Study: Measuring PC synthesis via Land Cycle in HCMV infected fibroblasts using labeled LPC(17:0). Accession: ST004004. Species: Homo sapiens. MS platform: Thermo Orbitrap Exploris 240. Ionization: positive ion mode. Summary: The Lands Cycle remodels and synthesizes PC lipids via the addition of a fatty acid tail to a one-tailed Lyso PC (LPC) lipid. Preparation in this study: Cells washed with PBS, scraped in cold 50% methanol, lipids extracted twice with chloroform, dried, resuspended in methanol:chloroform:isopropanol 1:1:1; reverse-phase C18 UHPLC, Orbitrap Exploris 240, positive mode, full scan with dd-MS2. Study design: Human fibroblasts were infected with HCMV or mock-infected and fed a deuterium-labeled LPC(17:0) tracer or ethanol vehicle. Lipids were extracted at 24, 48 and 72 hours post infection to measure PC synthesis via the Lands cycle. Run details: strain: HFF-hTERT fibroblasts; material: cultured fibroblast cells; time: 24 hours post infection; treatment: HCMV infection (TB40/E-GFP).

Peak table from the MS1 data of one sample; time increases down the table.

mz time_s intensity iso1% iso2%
761.7296 533 1.3e5 - -
695.6101 533 1.2e5 - -
692.6350 533 1.1e5 - -
747.7328 533 9.6e4 - -
841.7145 534 5.2e5 66 21
658.5779 534 4.5e5 45 -
756.6866 534 4.3e5 39 -
663.5332 534 4.1e5 43 -
1244.0600 534 3.0e5 82 -
868.6779 534 2.2e5 76 -
628.5870 534 2.0e5 44 -
673.6292 534 1.9e5 - -
784.7184 534 1.8e5 - -
774.7482 534 1.7e5 - -
700.6243 534 1.6e5 - -
672.5934 534 1.6e5 - -
1260.0727 534 1.6e5 66 -
786.6785 534 1.5e5 - -
707.7018 534 1.4e5 - -
826.6681 534 1.3e5 56 -
707.5400 534 1.1e5 - -
702.5851 534 1.1e5 - -
662.5376 534 1.0e5 - -
895.6391 534 8.8e4 - -
738.5977 534 8.1e4 - -
728.5684 534 8.1e4 - -
831.7215 534 8.0e4 - -
767.6581 534 6.3e4 - -
771.6094 534 5.8e4 - -
687.5140 534 5.9e5 37 -
597.5451 534 4.3e5 49 -
696.6493 534 3.4e5 46 -
670.6338 534 3.3e5 49 -
1211.1084 534 2.8e5 79 47
704.5040 534 2.5e5 - -
641.5818 534 2.5e5 - -
755.5011 534 2.2e5 - -
1009.8026 534 1.7e5 85 -
835.6938 534 1.3e5 - -
534.5241 534 1.2e5 - -
850.7479 534 8.9e4 - -
665.5690 534 8.6e4 - -
824.6967 534 6.7e4 - -
652.5870 534 5.9e4 - -
995.7148 534 5.6e4 - -
313.2735 535 6.1e5 23 -
677.4850 535 2.7e5 33 27
749.4843 535 1.3e5 - -
679.4301 535 1.3e5 - -
681.4970 535 1.3e5 - -
685.5150 535 9.8e4 - -
716.6522 536 2.7e5 51 -
766.6550 536 1.6e5 - -
863.6961 536 1.0e5 - -
799.6028 536 6.6e4 - -
795.7903 537 1.4e5 - -
603.5327 537 1.1e5 - -
784.6652 537 1.1e5 - -
606.6181 538 2.9e5 33 -
856.6784 538 9.1e4 - -
563.5394 538 7.6e4 - -
861.7094 538 6.1e4 - -
503.4135 538 5.9e4 - -
850.7095 539 2.2e5 51 -
720.6473 539 8.2e4 - -
645.5426 539 6.4e5 49 -
664.5872 539 3.7e5 41 -
646.6106 539 3.4e5 50 -
669.5426 539 2.4e5 53 -
828.7278 539 2.1e5 64 -
748.6805 539 1.7e5 - -
725.7491 539 1.4e5 58 -
848.6962 539 7.0e4 - -
610.4100 539 5.9e4 - -
710.6651 539 5.7e4 - -
668.6549 540 5.8e5 41 -
724.6810 540 3.6e5 45 11
674.6441 540 2.6e5 47 -
656.6337 540 2.4e5 43 -
690.6367 540 1.6e5 59 -
696.6256 540 1.3e5 45 -
688.6211 540 9.6e4 - -
339.2893 540 9.4e4 - -
775.7641 540 6.3e4 - -
442.2952 540 5.5e4 - -
740.6759 541 4.9e5 48 13
605.5502 541 4.2e5 46 -
792.6705 541 1.7e5 66 -
691.5268 541 1.3e5 65 -
668.5821 541 1.1e5 41 -
661.5166 541 7.8e4 - -
536.5400 541 7.4e4 - -
632.6337 542 6.6e5 41 9
509.4563 542 4.7e5 27 -
752.6756 542 1.8e5 47 -
616.5873 542 8.6e4 - -
654.6154 542 5.7e4 - -
690.6027 542 5.5e4 - -
772.2731 543 4.5e5 58 43
672.6261 543 4.4e5 52 -
